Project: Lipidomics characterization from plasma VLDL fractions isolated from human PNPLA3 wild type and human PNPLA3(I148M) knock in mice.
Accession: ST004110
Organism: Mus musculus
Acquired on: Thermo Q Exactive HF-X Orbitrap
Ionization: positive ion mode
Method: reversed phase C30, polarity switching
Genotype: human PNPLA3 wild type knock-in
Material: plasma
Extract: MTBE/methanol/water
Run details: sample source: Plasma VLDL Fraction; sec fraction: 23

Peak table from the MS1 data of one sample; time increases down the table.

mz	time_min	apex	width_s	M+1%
453.3254	24.74	1.9e5	25	-
210.0851	24.76	1.8e5	140	-
232.1546	24.77	2.2e5	147	-
224.1501	24.77	1.6e5	32	-
222.1714	24.77	1.5e5	27	-
214.1802	24.79	1.8e5	47	-
419.3151	24.79	1.6e5	18	-
688.6401	24.80	6.0e5	136	-
299.1098	24.80	5.0e5	144	-
369.2978	24.80	2.8e5	85	-
668.6175	24.80	2.1e5	24	-
241.0696	24.80	2.0e5	129	-
669.6279	24.80	2.0e5	15	-
261.1962	24.80	1.9e5	55	-
278.1601	24.80	1.8e5	56	-
453.3982	24.80	1.8e5	42	-
277.2021	24.80	1.7e5	41	-
267.2794	24.80	1.6e5	7	-
238.1914	24.80	1.3e5	9	-
739.5717	24.81	5.3e5	133	-
760.6659	24.81	5.2e5	132	-
685.4364	24.81	4.1e5	143	52
344.1762	24.81	3.9e5	145	-
759.6733	24.81	2.4e5	70	-
746.6610	24.81	2.0e5	46	-
343.2457	24.81	2.0e5	144	-
341.1569	24.81	2.0e5	147	-
218.1082	24.81	1.4e5	21	-
1071.9393	24.83	1.6e5	16	-
466.3756	24.83	1.6e5	8	-
740.7007	24.83	1.5e5	29	-
203.1504	24.83	1.5e5	17	-
288.2532	24.83	1.5e5	8	-
369.2611	24.83	1.2e5	6	-
1042.0276	24.84	1.7e5	17	-
547.2891	24.84	1.7e5	39	-
349.2344	24.84	1.6e5	10	-
765.7198	24.84	1.6e5	37	-
969.8895	24.84	1.5e5	4	-
201.1234	24.84	1.3e5	7	-
267.1436	24.86	1.9e5	99	-
447.3450	24.86	1.3e5	7	-
368.3158	24.86	1.3e5	17	-
551.2408	24.87	3.1e5	133	-
325.2598	24.87	1.6e5	5	-
211.1440	24.87	1.4e5	4	-
257.0705	24.87	1.4e5	10	-
294.2278	24.87	1.4e5	10	-
791.6908	24.87	1.3e5	17	-
573.9008	24.89	1.6e5	5	-
369.3500	24.89	1.6e5	22	-
414.2698	24.89	1.3e5	22	-
705.5913	24.90	2.9e5	135	-
204.1240	24.90	2.2e5	46	-
332.1489	24.90	1.7e5	8	-
339.2505	24.90	1.3e5	8	-
252.1086	24.92	1.4e5	13	-
735.6382	24.93	2.1e5	91	-
1126.1216	24.93	1.6e5	5	-
993.0682	24.93	1.5e5	13	-
272.1857	24.95	1.7e5	75	-
305.1574	24.96	1.6e5	22	-
831.7096	24.96	1.5e5	7	-
297.1921	24.96	1.3e5	11	-
277.2022	24.96	1.3e5	7	-
229.1049	24.97	2.0e5	28	-
214.2166	24.97	1.5e5	9	-
216.1456	24.97	1.5e5	6	-
228.1456	24.97	1.5e5	21	-
365.1359	24.99	2.7e5	146	-
689.6445	24.99	1.7e5	16	-
281.2335	24.99	1.5e5	22	-
309.1535	24.99	1.4e5	11	-
600.4686	24.99	1.4e5	13	-
552.2443	24.99	1.4e5	11	-
304.1211	25.00	2.0e5	18	-
801.4949	25.00	1.7e5	9	-
571.4617	25.00	1.6e5	39	-
257.1144	25.00	1.4e5	13	-
323.2442	25.00	1.4e5	6	-
430.3644	25.00	1.3e5	4	-
275.1466	25.02	1.6e5	11	-
291.1556	25.02	1.4e5	12	-
357.1884	25.02	1.3e5	8	-
496.3851	25.05	1.7e5	14	-
469.3933	25.05	1.7e5	34	-
524.3679	25.05	1.6e5	11	-
288.1302	25.05	1.4e5	33	-
407.3350	25.06	1.5e5	21	-
549.4819	25.06	1.4e5	6	-
354.2850	25.06	1.4e5	10	-
327.3005	25.06	1.3e5	19	-
239.1185	25.06	1.3e5	7	-
443.1831	25.08	4.5e5	133	-
751.6331	25.08	2.5e5	121	-
262.0503	25.08	2.3e5	131	-
1042.0280	25.08	1.6e5	13	-
299.2194	25.08	1.4e5	23	-
245.1609	25.08	1.3e5	8	-
709.6136	25.09	5.7e5	131	-
680.5789	25.09	4.2e5	132	-
726.6116	25.09	3.5e5	88	-
265.1269	25.09	2.7e5	143	-
341.1117	25.09	2.7e5	112	-
990.8660	25.09	2.3e5	32	-
338.2175	25.09	2.3e5	128	-
510.4042	25.09	2.1e5	30	-
245.1362	25.09	1.7e5	17	-
251.1253	25.09	1.7e5	73	-
257.1360	25.09	1.7e5	32	-
706.6430	25.09	1.6e5	9	-
361.2331	25.09	1.6e5	8	-
381.3406	25.09	1.5e5	10	-
295.1380	25.09	1.3e5	6	-
251.2231	25.09	1.2e5	6	-
269.0647	25.11	3.4e5	149	-
270.1425	25.11	2.6e5	145	-
668.6179	25.11	1.6e5	18	-
339.2139	25.11	1.5e5	31	-
355.2455	25.11	1.2e5	8	-
1099.0935	25.12	1.8e5	10	-
263.1866	25.12	1.8e5	48	-
312.2024	25.12	1.4e5	18	-
219.1240	25.12	1.4e5	12	-
218.1082	25.12	1.4e5	6	-
286.1342	25.12	1.3e5	10	-
211.1441	25.12	1.3e5	6	-
421.3650	25.12	1.3e5	5	-
204.1595	25.14	1.9e5	147	-
313.9963	25.14	1.9e5	80	-
801.4948	25.14	1.7e5	8	-
279.1575	25.14	1.6e5	17	-
325.2599	25.14	1.4e5	17	-
353.2297	25.14	1.4e5	9	-
268.1098	25.15	6.0e5	240	-
547.2891	25.15	1.8e5	9	-
384.3473	25.15	1.6e5	48	-
309.1535	25.15	1.5e5	10	-
440.3140	25.16	1.7e5	24	-
444.1865	25.16	1.6e5	7	-
517.2566	25.18	5.2e5	144	-
278.1600	25.18	1.6e5	11	-
278.2690	25.18	1.5e5	22	-
691.6120	25.18	1.4e5	10	-
201.1235	25.18	1.3e5	7	-
353.3246	25.18	1.2e5	12	-
746.6604	25.19	1.8e5	7	-
1021.1017	25.19	1.6e5	5	-
600.4690	25.19	1.6e5	9	-
351.2138	25.19	1.3e5	8	-
658.5106	25.21	2.1e5	77	-
419.3152	25.21	1.4e5	4	-
294.1551	25.22	2.2e5	104	-
665.5993	25.22	2.2e5	16	-
452.3584	25.22	1.8e5	9	-
266.1475	25.22	1.8e5	15	-
357.1519	25.22	1.6e5	11	-
407.3350	25.22	1.3e5	7	-
725.6869	25.22	1.2e5	5	-
1126.1215	25.24	1.9e5	12	-
301.1262	25.24	1.7e5	22	-
335.9782	25.24	1.6e5	24	-
667.6626	25.25	2.0e5	30	-
243.1705	25.25	1.2e5	7	-
343.2242	25.28	2.4e5	144	-
281.1356	25.30	4.9e5	402	-
253.1406	25.30	4.9e5	227	-
243.1453	25.30	4.9e5	32	-
297.1221	25.30	4.3e5	228	-
263.1250	25.30	4.1e5	21	-
313.1168	25.30	3.1e5	34	-
309.2282	25.30	2.9e5	19	-
241.0696	25.30	2.6e5	18	-
276.1192	25.30	2.5e5	93	-
279.1438	25.30	2.5e5	127	-
220.1057	25.30	2.4e5	133	-
248.1120	25.30	2.2e5	144	-
240.1706	25.30	2.1e5	198	-
273.1312	25.30	1.9e5	14	-
226.1913	25.31	5.8e5	11	-
415.3032	25.31	5.3e5	11	-
341.2662	25.31	4.9e5	134	-
443.3345	25.31	4.4e5	25	-
207.1493	25.31	3.2e5	10	-
230.1014	25.31	3.2e5	6	-
251.1251	25.31	2.5e5	13	-
271.1764	25.31	2.4e5	49	-
321.2644	25.31	1.6e5	50	-
212.1393	25.31	1.4e5	5	-
241.0957	25.32	5.7e5	32	-
221.1010	25.32	5.5e5	9	-
283.1761	25.32	5.5e5	14	-
279.1816	25.32	5.4e5	12	-
295.2492	25.32	5.1e5	10	-
214.1298	25.32	4.2e5	14	-
244.1405	25.32	3.9e5	10	-
293.2698	25.32	3.2e5	27	-
457.2776	25.32	2.9e5	5	-
282.1175	25.32	2.8e5	220	-
281.1595	25.32	2.8e5	20	-
257.1143	25.32	2.7e5	8	-
212.1758	25.32	2.0e5	114	-
243.0913	25.32	2.0e5	14	-
291.2539	25.32	2.0e5	182	-
231.1451	25.34	6.0e5	8	-
243.1816	25.34	5.4e5	43	-
277.1403	25.34	5.3e5	16	-
255.0750	25.34	5.0e5	14	-
361.2326	25.34	4.7e5	9	-
235.1185	25.34	4.6e5	9	-
277.2386	25.34	4.6e5	89	-
260.1353	25.34	4.5e5	18	-
258.1561	25.34	4.4e5	9	-
254.1244	25.34	4.4e5	46	-
224.1758	25.34	4.1e5	60	-
210.1602	25.34	4.1e5	12	-
385.2926	25.34	3.8e5	19	-
381.2242	25.34	3.5e5	7	-
249.1336	25.34	3.4e5	13	-
240.1080	25.34	3.4e5	7	-
218.1261	25.34	2.9e5	6	-
343.2341	25.34	2.9e5	4	-
335.1443	25.34	2.7e5	11	-
331.2092	25.34	2.5e5	37	-
311.2077	25.34	2.4e5	18	-
257.0704	25.34	2.4e5	23	-
498.9011	25.34	2.4e5	4	-
307.2127	25.34	2.3e5	18	-
343.2091	25.34	2.2e5	11	-
413.3232	25.34	2.1e5	9	-
297.1921	25.34	2.1e5	15	-
284.1715	25.34	1.8e5	4	-
362.9260	25.35	5.9e5	5	-
263.1866	25.35	5.9e5	11	-
270.1559	25.35	4.9e5	7	-
231.1351	25.35	4.1e5	22	-
296.1330	25.35	3.7e5	5	-
233.0785	25.35	3.3e5	160	-
307.1762	25.35	3.1e5	9	-
263.1493	25.35	3.1e5	34	-
293.1970	25.35	3.0e5	13	-
336.1775	25.35	3.0e5	9	-
276.1567	25.35	3.0e5	10	-
291.1813	25.35	2.9e5	6	-
255.1450	25.35	2.8e5	16	-
266.1236	25.35	2.8e5	10	-
321.1918	25.35	2.6e5	4	-
212.1146	25.35	2.4e5	5	-
322.1619	25.35	2.4e5	4	-
330.1884	25.35	2.4e5	8	-
280.1390	25.35	2.3e5	10	-
308.2077	25.35	1.9e5	16	-
235.1917	25.37	6.5e5	15	-
268.1767	25.37	6.2e5	15	-
226.1302	25.37	5.7e5	9	-
317.1568	25.37	5.1e5	16	-
355.2090	25.37	5.1e5	6	-
261.1311	25.37	5.1e5	165	-
248.1506	25.37	4.9e5	7	-
430.9135	25.37	4.6e5	5	-
367.2451	25.37	4.6e5	12	-
413.2258	25.37	4.6e5	8	-
282.1559	25.37	4.4e5	7	-
267.1443	25.37	3.8e5	10	-
401.2261	25.37	3.7e5	5	-
307.1500	25.37	3.6e5	9	-
278.1974	25.37	3.5e5	9	-
276.1453	25.37	3.5e5	4	-
267.1564	25.37	3.4e5	22	-
295.9564	25.37	3.3e5	7	-
277.1657	25.37	3.3e5	11	-
274.1509	25.37	3.3e5	8	-
305.1969	25.37	3.3e5	7	-
384.1989	25.37	3.2e5	7	-
357.1881	25.37	3.2e5	8	-
397.2309	25.37	3.1e5	5	-
256.1403	25.37	3.1e5	9	-
324.1775	25.37	3.1e5	8	-
437.2250	25.37	3.1e5	5	-
372.1991	25.37	3.0e5	6	-
280.1762	25.37	2.9e5	37	-
369.2245	25.37	2.9e5	10	-
233.1397	25.37	2.7e5	12	-
387.2103	25.37	2.7e5	4	-
262.1295	25.37	2.7e5	7	-
409.1982	25.37	2.6e5	148	-
370.1832	25.37	2.5e5	5	-
297.2285	25.37	2.4e5	11	-
265.1324	25.37	2.4e5	12	-
451.2034	25.37	2.3e5	6	-
333.1657	25.37	2.3e5	7	-
242.9255	25.37	2.2e5	4	-
305.1572	25.37	2.2e5	6	-
262.1660	25.37	2.2e5	20	-
282.1922	25.37	2.1e5	23	-
303.2542	25.37	2.1e5	12	-
296.2077	25.37	2.1e5	24	-
220.1192	25.37	2.0e5	15	-
252.1086	25.37	1.9e5	17	-
285.1555	25.37	1.8e5	6	-
401.3021	25.37	1.7e5	21	-
255.1815	25.38	6.5e5	31	-
249.1546	25.38	6.5e5	10	-
367.2088	25.38	6.0e5	6	-
257.1607	25.38	6.0e5	11	-
283.2127	25.38	5.9e5	14	-
252.1817	25.38	5.4e5	10	-
309.1667	25.38	5.4e5	8	-
351.2139	25.38	5.4e5	10	-
455.2357	25.38	5.3e5	8	-
269.1972	25.38	5.3e5	21	-
425.2256	25.38	5.2e5	6	-
395.2151	25.38	5.2e5	6	-
243.1114	25.38	5.2e5	38	-
429.2207	25.38	5.0e5	5	-
319.2238	25.38	5.0e5	15	-
321.1660	25.38	5.0e5	8	-
222.1351	25.38	5.0e5	12	-
279.1926	25.38	4.9e5	24	-
288.9218	25.38	4.9e5	7	-
220.9346	25.38	4.7e5	6	-
228.1456	25.38	4.7e5	13	-
272.9444	25.38	4.7e5	6	-
443.2365	25.38	4.7e5	5	-
279.1563	25.38	4.6e5	21	-
439.2045	25.38	4.6e5	6	-
303.1563	25.38	4.5e5	7	-
356.2033	25.38	4.5e5	6	-
382.1827	25.38	4.4e5	5	-
210.1349	25.38	4.3e5	7	-
365.1928	25.38	4.2e5	8	-
409.2308	25.38	4.0e5	7	-
368.2030	25.38	4.0e5	6	-
295.1511	25.38	3.9e5	10	-
345.2396	25.38	3.9e5	11	-
467.2358	25.38	3.8e5	5	-
295.2129	25.38	3.8e5	15	-
233.1759	25.38	3.8e5	11	-
205.0196	25.38	3.7e5	6	-
396.1987	25.38	3.6e5	4	-
329.1566	25.38	3.6e5	6	-
441.2203	25.38	3.6e5	7	-
377.2045	25.38	3.5e5	7	-
365.2293	25.38	3.5e5	9	-
277.2022	25.38	3.5e5	18	-
321.2395	25.38	3.5e5	27	-
213.2073	25.38	3.4e5	11	-
308.1826	25.38	3.3e5	9	-
250.1295	25.38	3.2e5	11	-
399.2103	25.38	3.2e5	5	-
236.1506	25.38	3.2e5	20	-
319.1878	25.38	3.1e5	10	-
338.1932	25.38	3.1e5	8	-
349.2094	25.38	3.0e5	8	-
261.1709	25.38	3.0e5	16	-
232.1203	25.38	3.0e5	8	-
250.1661	25.38	3.0e5	17	-
347.2186	25.38	2.9e5	11	-
342.1879	25.38	2.9e5	8	-
266.1610	25.38	2.8e5	9	-
392.9940	25.38	2.8e5	6	-
205.1084	25.38	2.7e5	10	-
264.1816	25.38	2.7e5	15	-
327.2137	25.38	2.6e5	31	-
379.2082	25.38	2.6e5	7	-
423.2093	25.38	2.6e5	4	-
283.1511	25.38	2.6e5	6	-
391.2448	25.38	2.5e5	4	-
340.9316	25.38	2.5e5	4	-
362.1929	25.38	2.5e5	4	-
317.1936	25.38	2.5e5	11	-
365.1550	25.38	2.4e5	13	-
256.2018	25.38	2.4e5	6	-
377.2292	25.38	2.4e5	8	-
387.3230	25.38	2.4e5	9	-
272.1352	25.38	2.4e5	4	-
349.1979	25.38	2.4e5	14	-
366.1879	25.38	2.3e5	4	-
435.2082	25.38	2.2e5	3	-
247.1917	25.38	2.2e5	13	-
465.2192	25.38	2.2e5	3	-
303.1926	25.38	2.1e5	11	-
245.1071	25.38	2.0e5	35	-
373.3074	25.38	1.7e5	11	-
245.1608	25.38	1.7e5	22	-
310.1983	25.38	1.7e5	11	-
265.1771	25.40	6.3e5	11	-
427.2413	25.40	6.2e5	6	-
379.2202	25.40	5.7e5	7	-
453.2203	25.40	5.6e5	6	-
412.3182	25.40	4.1e5	10	-
219.1605	25.40	4.0e5	13	-
354.1876	25.40	4.0e5	6	-
230.1863	25.40	3.9e5	9	-
352.2084	25.40	3.8e5	8	-
291.1926	25.40	3.4e5	20	-
333.2032	25.40	3.4e5	11	-
407.2150	25.40	3.4e5	5	-
335.1823	25.40	3.3e5	10	-
381.2362	25.40	3.3e5	5	-
